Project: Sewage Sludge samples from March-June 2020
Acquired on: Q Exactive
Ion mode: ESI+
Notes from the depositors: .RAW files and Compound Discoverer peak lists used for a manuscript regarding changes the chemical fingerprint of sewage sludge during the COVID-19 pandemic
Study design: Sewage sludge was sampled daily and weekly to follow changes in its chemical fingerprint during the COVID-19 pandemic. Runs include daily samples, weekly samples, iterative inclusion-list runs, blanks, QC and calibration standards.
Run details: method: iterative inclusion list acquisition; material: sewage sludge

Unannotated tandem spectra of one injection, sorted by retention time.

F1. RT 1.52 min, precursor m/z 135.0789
   Ion m/z  INTENSITY
   84.0324        113
   93.0451        854
   94.0529        862
   95.0607         38
  135.0789        999

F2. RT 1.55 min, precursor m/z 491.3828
   Ion m/z  INTENSITY
   84.9602        193
  216.9510        244
  218.9848        344
  234.9610        999
  235.0089        307
  250.9384        236
  253.0187        579
  332.9633        171
  348.9393        197
  444.9095        197

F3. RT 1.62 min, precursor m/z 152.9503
   Ion m/z  INTENSITY
   88.9906         53
  102.0222        406
  107.0011        345
  108.9612         83
  120.0325        328
  125.0113        164
  130.0165        999
  148.0268        429

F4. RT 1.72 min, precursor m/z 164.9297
   Ion m/z  INTENSITY
   62.9826        308
  103.0948         15
  121.1054         20
  164.9299        999

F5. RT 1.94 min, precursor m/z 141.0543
   Ion m/z  INTENSITY
   81.0453        181
   95.0607        109
  123.0552        999

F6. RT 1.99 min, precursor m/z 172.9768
   Ion m/z  INTENSITY
   70.0658        264
  116.0707        999
  127.0866         69

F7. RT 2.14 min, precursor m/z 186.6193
   Ion m/z  INTENSITY
   70.0658        140
  116.0707        999

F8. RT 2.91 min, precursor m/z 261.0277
   Ion m/z  INTENSITY
   56.9654         59
   69.0703         47
   86.0970        999
  148.0603        150
  174.9911        154
  193.0012        391

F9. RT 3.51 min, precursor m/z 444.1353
   Ion m/z  INTENSITY
   66.0812         55
  108.0560        100
  118.9415         68
  137.9126         65
  176.0564        999
  194.0670        353
  271.2008         73
  320.0987        147
  340.8274         67

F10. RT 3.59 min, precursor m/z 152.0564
   Ion m/z  INTENSITY
   73.0643         61
  107.9602        180
  124.0758         65
  152.0566        999

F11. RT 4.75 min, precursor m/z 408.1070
   Ion m/z  INTENSITY
   90.9482         95
  108.9585        110
  134.9735         94
  180.0078        218
  189.9917        303
  208.0024        999
  232.0016        339
  250.0135        161
  290.0439        338
  363.7494         72

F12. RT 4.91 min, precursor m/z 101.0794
   Ion m/z  INTENSITY
   55.0551        999
   59.0500        331
   83.0497        209
  101.0792        157

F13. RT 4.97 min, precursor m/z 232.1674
   Ion m/z  INTENSITY
   69.0707         58
   70.0740         52
   86.0970        999
   87.1002        792

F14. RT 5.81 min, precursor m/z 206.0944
   Ion m/z  INTENSITY
  119.0685         54
  145.0840         97
  146.0597        129
  147.0632        462
  160.0949         67
  189.0735        999

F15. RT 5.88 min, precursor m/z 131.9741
   Ion m/z  INTENSITY
   72.9378         40
   86.0970        999
   90.9037        176
  113.9638         54
  122.0194         65

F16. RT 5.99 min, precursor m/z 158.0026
   Ion m/z  INTENSITY
   97.0079        285
  106.9923        107
  125.0025        999

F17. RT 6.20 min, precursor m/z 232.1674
   Ion m/z  INTENSITY
   55.0551         56
   72.0815        999
   73.0848        535
  133.1052         40

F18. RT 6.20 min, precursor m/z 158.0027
   Ion m/z  INTENSITY
   97.0079        311
  106.9922        168
  125.0025        999

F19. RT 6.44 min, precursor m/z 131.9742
   Ion m/z  INTENSITY
   86.0970        999
   88.0047         73
   90.9037        225
   90.9480         54
   97.0097         68
   98.0078         48
  108.9140         48
  122.0197         68
  126.9250         45
  131.9741         60

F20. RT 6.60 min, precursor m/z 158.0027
   Ion m/z  INTENSITY
   97.0081        264
  106.9921        143
  125.0024        999

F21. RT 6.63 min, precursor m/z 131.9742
   Ion m/z  INTENSITY
   62.9298         47
   72.9379         47
   86.0970        999
   90.9036        217
   90.9480         57
  113.9638         48
  121.9667         53
  122.0195         73
  126.9241         76
  131.9742         59

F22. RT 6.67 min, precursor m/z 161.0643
   Ion m/z  INTENSITY
  139.0515        111
  144.0806        999
  161.0643        147

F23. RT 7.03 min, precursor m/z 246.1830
   Ion m/z  INTENSITY
   69.0707         57
   70.0740         44
   86.0970        999
   87.1003        634

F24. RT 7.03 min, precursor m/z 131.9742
   Ion m/z  INTENSITY
   86.0970        999
   90.9038        219
   90.9480         63
  108.9140         59
  108.9586         53
  113.9641         51
  122.0192         62
  126.9242         52
  131.9747         44

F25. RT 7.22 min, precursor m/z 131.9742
   Ion m/z  INTENSITY
   86.0969        999
   88.0047         79
   90.9037        231
   90.9480         60
   97.0099        200
   99.0036         91
  108.9586         79
  121.9661         67
  122.0193        312
  126.9244         62

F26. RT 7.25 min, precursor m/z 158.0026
   Ion m/z  INTENSITY
   78.9977         41
   97.0080        357
  106.9925        196
  125.0026        999

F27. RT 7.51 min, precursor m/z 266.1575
   Ion m/z  INTENSITY
   55.0551         77
   72.0815        999
   73.0848        380
   96.9512         55
  121.0841        110
  144.0065         63
  151.1016         65
  167.0894        143

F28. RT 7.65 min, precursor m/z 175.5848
   Ion m/z  INTENSITY
   70.0657        304
   98.0967        840
  133.0480        384
  135.8505        299
  147.0633        423
  153.0842        999
  159.0764        326

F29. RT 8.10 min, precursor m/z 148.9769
   Ion m/z  INTENSITY
   65.0393        196
  101.0602        831
  121.0285        999

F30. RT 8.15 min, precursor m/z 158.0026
   Ion m/z  INTENSITY
   97.0079        324
  106.9920        128
  125.0025        999

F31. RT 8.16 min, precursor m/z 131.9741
   Ion m/z  INTENSITY
   72.9380         55
   86.0970        999
   90.9037        315
   98.0080         50
   99.0037         48
  108.9142         88
  122.0191         99
  125.9610         46
  126.9242         71
  131.9740         57

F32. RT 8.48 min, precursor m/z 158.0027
   Ion m/z  INTENSITY
   69.0706         43
   97.0080        348
   97.0652        177
  106.9922        134
  119.8640         43
  125.0025        999

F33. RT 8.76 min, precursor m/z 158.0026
   Ion m/z  INTENSITY
   97.0079        340
  106.9922        135
  125.0024        999

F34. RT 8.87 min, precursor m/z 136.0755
   Ion m/z  INTENSITY
   91.0547        999
  136.0755        418

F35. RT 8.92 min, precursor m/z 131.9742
   Ion m/z  INTENSITY
   62.9296         43
   86.0969        999
   90.9035        231
   90.9481         98
   92.0111         45
   97.0105         44
  108.9141         95
  108.9585         66
  122.0191        111
  126.9243        106

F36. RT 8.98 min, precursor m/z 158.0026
   Ion m/z  INTENSITY
   97.0079        315
  106.9921        148
  125.0024        999

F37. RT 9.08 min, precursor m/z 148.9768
   Ion m/z  INTENSITY
   71.0730        223
  121.0285        999

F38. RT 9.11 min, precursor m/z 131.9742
   Ion m/z  INTENSITY
   62.9299         66
   72.9378         64
   86.0969        999
   90.9037        358
  108.9141         69
  113.9638         67
  121.9663         59
  122.0193         61
  126.9248         91
  131.9736         53

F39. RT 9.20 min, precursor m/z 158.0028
   Ion m/z  INTENSITY
   97.0081        372
  106.9923        100
  125.0025        999

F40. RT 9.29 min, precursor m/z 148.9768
   Ion m/z  INTENSITY
   50.0794        171
  121.0285        999
  129.0546        179

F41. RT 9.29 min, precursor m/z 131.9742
   Ion m/z  INTENSITY
   86.0969        999
   90.9037        358
   90.9482         58
   97.0099         72
  108.9142         92
  121.9663         71
  122.0193         84
  125.9609         45
  126.9246        113
  126.9615         49

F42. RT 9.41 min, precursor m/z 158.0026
   Ion m/z  INTENSITY
   97.0080        265
  106.9924        180
  125.0025        999

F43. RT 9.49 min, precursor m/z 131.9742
   Ion m/z  INTENSITY
   62.9297         88
   80.0636         45
   86.0970        999
   90.9036        353
   90.9480         60
   99.0037         58
  108.9143         67
  121.9662        102
  122.0191        118
  126.9246         87

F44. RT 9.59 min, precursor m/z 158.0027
   Ion m/z  INTENSITY
   75.6614         41
   97.0079        278
  106.9923        130
  125.0025        999

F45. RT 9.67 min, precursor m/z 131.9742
   Ion m/z  INTENSITY
   86.0970        999
   90.9038        221
  108.9143         52
  113.9638         47
  121.9660         57
  122.0191         45
  126.9245         72

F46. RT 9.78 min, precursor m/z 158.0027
   Ion m/z  INTENSITY
   92.0124         48
   97.0080        319
  106.9923        161
  125.0025        999

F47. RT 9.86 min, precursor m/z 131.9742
   Ion m/z  INTENSITY
   72.9381         60
   86.0970        999
   90.9038        306
   90.9481         80
   97.0092         62
   99.0036         70
  108.9138         91
  121.9664         78
  122.0193        130
  126.9245        124

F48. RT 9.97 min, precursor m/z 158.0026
   Ion m/z  INTENSITY
   97.0081        320
  106.9923        150
  125.0025        999

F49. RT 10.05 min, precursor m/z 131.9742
   Ion m/z  INTENSITY
   62.9300         60
   86.0969        999
   90.9037        413
   90.9479         68
  113.1195         52
  121.9665         88
  122.0189         97
  122.0567         55
  126.9241        108
  131.9747         55

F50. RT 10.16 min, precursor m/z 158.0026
   Ion m/z  INTENSITY
   97.0081        398
  106.9924        129
  125.0025        999

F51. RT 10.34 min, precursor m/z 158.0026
   Ion m/z  INTENSITY
   86.0970         42
   92.0107         42
   97.0079        293
  106.9922        153
  125.0025        999

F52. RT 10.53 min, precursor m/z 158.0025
   Ion m/z  INTENSITY
   97.0080        311
  106.9922        111
  125.0025        999

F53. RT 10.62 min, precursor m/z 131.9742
   Ion m/z  INTENSITY
   62.9297         76
   86.0969        999
   90.9035        337
   99.0032         72
  107.0253         73
  108.9141         94
  121.9661        107
  122.0195         69
  125.9605         48
  126.9242         92

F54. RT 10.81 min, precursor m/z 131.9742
   Ion m/z  INTENSITY
   62.9299         61
   72.9378         90
   86.0970        999
   90.9037        408
   99.0036         55
  101.0143         55
  108.9143         91
  121.9664         66
  122.0193        151
  126.9243        104

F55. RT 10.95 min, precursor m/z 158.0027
   Ion m/z  INTENSITY
   97.0079        360
  106.9923        179
  125.0025        999

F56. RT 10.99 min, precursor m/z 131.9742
   Ion m/z  INTENSITY
   62.9299         81
   86.0969        999
   90.9037        499
   90.9481         91
   92.0150         77
  108.9142        123
  121.9661        111
  122.0194        104
  126.9241        165
  131.9746        108

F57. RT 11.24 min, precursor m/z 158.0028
   Ion m/z  INTENSITY
   97.0080        372
  106.9923        140
  125.0025        999

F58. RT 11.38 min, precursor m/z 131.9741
   Ion m/z  INTENSITY
   62.9300         62
   86.0970        999
   90.9035        405
   90.9482         81
   99.0033         47
  108.9140        105
  121.9659         79
  122.0194        174
  126.9243        129
  131.9742         61

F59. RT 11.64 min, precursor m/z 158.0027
   Ion m/z  INTENSITY
   97.0080        364
  106.9923        122
  125.0025        999

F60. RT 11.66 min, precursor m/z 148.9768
   Ion m/z  INTENSITY
   65.0394        298
   79.0638        205
   92.0128        386
  114.9406        232
  121.0285        999
  131.0328        245

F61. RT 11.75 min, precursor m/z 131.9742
   Ion m/z  INTENSITY
   62.9297        114
   74.0686         56
   86.0970        999
   90.9037        544
   90.9481         86
  108.9144         73
  116.0144         48
  121.9659         78
  122.0193         85
  126.9244        147

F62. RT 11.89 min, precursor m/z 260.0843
   Ion m/z  INTENSITY
   60.0754         51
   87.0750        194
  129.0322        127
  178.1151        140
  179.1227        999
  213.0835        948
  214.0916        146
  216.0828        153
  260.0850        186

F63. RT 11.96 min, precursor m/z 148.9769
   Ion m/z  INTENSITY
   65.0395        382
  107.0492        960
  121.0285        999
  121.0642        416
  121.9661        298

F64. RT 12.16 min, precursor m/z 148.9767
   Ion m/z  INTENSITY
   58.0191        210
   61.0927        202
   65.0393        339
   90.9540        191
  103.1297        257
  121.0286        999

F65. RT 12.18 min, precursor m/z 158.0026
   Ion m/z  INTENSITY
   97.0079        350
  106.9922        112
  125.0025        999

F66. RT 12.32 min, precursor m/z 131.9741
   Ion m/z  INTENSITY
   62.9297        109
   86.0969        999
   90.9036        369
   92.0107         75
   99.0036         95
  108.9141        106
  121.9664        160
  122.0192        169
  126.9238        111
  131.9741         84

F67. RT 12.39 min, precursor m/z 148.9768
   Ion m/z  INTENSITY
  121.0284        999
  121.9665        171

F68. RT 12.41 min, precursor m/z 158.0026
   Ion m/z  INTENSITY
   97.0078        300
  106.9921        158
  125.0025        999

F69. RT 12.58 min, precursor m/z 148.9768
   Ion m/z  INTENSITY
   78.8791        229
  121.0286        999
  121.0396        285

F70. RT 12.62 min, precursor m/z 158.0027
   Ion m/z  INTENSITY
   92.0098         50
   97.0081        368
  106.9922        179
  125.0024        999

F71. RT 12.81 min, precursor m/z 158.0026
   Ion m/z  INTENSITY
   97.0081        343
  106.9924        184
  125.0024        999

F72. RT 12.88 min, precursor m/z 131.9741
   Ion m/z  INTENSITY
   62.9297         65
   86.0970        999
   90.9036        479
   90.9481         96
   97.9945         72
  108.9584        102
  121.9664        136
  122.0192        204
  126.9241        124

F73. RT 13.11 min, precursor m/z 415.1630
   Ion m/z  INTENSITY
   86.0974         70
  112.1381         59
  126.9566         66
  132.1599         64
  227.0590        235
  245.0687        959
  263.0795        999
  349.8613         58
  373.0016         67
  415.1628        534

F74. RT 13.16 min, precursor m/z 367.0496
   Ion m/z  INTENSITY
   91.0546        254
  164.9995        999
  166.9784         78
  182.8559         70
  183.0101        121
  206.0259        104
  238.0431        693
  250.0162        211
  282.0341        113
  331.9718         72

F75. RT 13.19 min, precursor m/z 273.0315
   Ion m/z  INTENSITY
   72.9383         59
   91.0548        324
   98.0204         58
  164.9995        999
  166.9790        103
  172.9516        344
  183.0094        120
  190.9630        285
  206.0255        129
  250.0159        140

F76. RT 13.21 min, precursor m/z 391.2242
   Ion m/z  INTENSITY
   57.0708        106
   71.0863        103
  149.0231        999
  167.0340        100

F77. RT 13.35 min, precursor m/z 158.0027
   Ion m/z  INTENSITY
   97.0080        312
  106.9924        142
  125.0025        999

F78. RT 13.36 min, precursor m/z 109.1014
   Ion m/z  INTENSITY
   67.0550        999
   67.9357        459
   81.0703        275
  109.1014        870

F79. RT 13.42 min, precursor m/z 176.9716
   Ion m/z  INTENSITY
  130.0650        126
  131.0685        999

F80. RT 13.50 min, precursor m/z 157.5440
   Ion m/z  INTENSITY
   78.9977         45
   97.0080        353
  106.9923        175
  125.0025        999
  130.0646         63

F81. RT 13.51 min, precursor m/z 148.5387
   Ion m/z  INTENSITY
   56.9657        563
   65.0395        336
   84.0448        605
   88.0766        444
  121.0286        999
  121.0399        333
  121.9658        353
  130.0289        746
  130.0649        579
  143.9273        375

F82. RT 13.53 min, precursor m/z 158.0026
   Ion m/z  INTENSITY
   97.0080        309
  106.9923        116
  125.0025        999

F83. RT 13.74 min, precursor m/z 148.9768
   Ion m/z  INTENSITY
   68.0665        152
  121.0284        999
  121.0841        412
  131.0684        588
  134.0556        303

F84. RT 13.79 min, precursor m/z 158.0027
   Ion m/z  INTENSITY
   92.0117         44
   97.0081        265
  106.9920        160
  125.0025        999

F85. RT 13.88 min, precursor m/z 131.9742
   Ion m/z  INTENSITY
   62.9299        133
   86.0970        999
   90.9037        466
   90.9481         66
   92.0118         92
   97.0092         87
   99.0035         77
  121.9666        139
  122.0195        121
  126.9248        146

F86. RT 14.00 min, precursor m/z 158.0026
   Ion m/z  INTENSITY
   97.0078        313
  106.9922        160
  125.0025        999

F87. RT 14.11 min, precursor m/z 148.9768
   Ion m/z  INTENSITY
   87.0922        999
   92.0116        255
  121.0285        475
  121.0388         77

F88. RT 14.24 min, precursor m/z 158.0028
   Ion m/z  INTENSITY
   97.0079        367
  106.9921        170
  125.0024        999

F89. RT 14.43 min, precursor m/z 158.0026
   Ion m/z  INTENSITY
   97.0079        305
  106.9920        149
  125.0025        999

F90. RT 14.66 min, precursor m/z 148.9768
   Ion m/z  INTENSITY
   65.0395         93
   85.9566         57
  105.0338        999
  121.0285        226
  121.0390         53

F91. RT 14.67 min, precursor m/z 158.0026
   Ion m/z  INTENSITY
   97.0080        301
  106.9921        160
  125.0024        999

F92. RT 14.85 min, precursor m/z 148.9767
   Ion m/z  INTENSITY
   65.0392        231
  105.0338        842
  106.9551        154
  121.0283        999

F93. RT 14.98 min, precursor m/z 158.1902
   Ion m/z  INTENSITY
   55.9351         68
   57.0707         44
   71.0863         31
   97.0079        290
  106.9922        108
  125.0025        687
  128.9505         55
  146.9611         89
  158.1901        999

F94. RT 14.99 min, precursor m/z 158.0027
   Ion m/z  INTENSITY
   57.0707         45
   71.0861         66
   97.0079        353
  106.9920        165
  125.0025        999

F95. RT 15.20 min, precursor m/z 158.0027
   Ion m/z  INTENSITY
   57.0708         49
   97.0080        325
  106.9922        144
  125.0025        999

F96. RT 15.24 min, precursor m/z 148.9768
   Ion m/z  INTENSITY
   92.0126        227
  105.0338        448
  121.0284        999
  131.0492        242

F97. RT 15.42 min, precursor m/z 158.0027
   Ion m/z  INTENSITY
   97.0079        266
  106.9921        131
  125.0025        999

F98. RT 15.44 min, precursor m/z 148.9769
   Ion m/z  INTENSITY
  105.0336        283
  121.0283        999
  121.9665        358

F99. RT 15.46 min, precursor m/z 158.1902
   Ion m/z  INTENSITY
   55.9352        100
   97.0080        269
  106.9922        165
  125.0024        999
  128.9509         84
  146.9617        102
  153.9559         90
  158.1898        268

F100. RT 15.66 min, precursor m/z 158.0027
   Ion m/z  INTENSITY
   97.0081        310
  106.9927        167
  125.0026        999
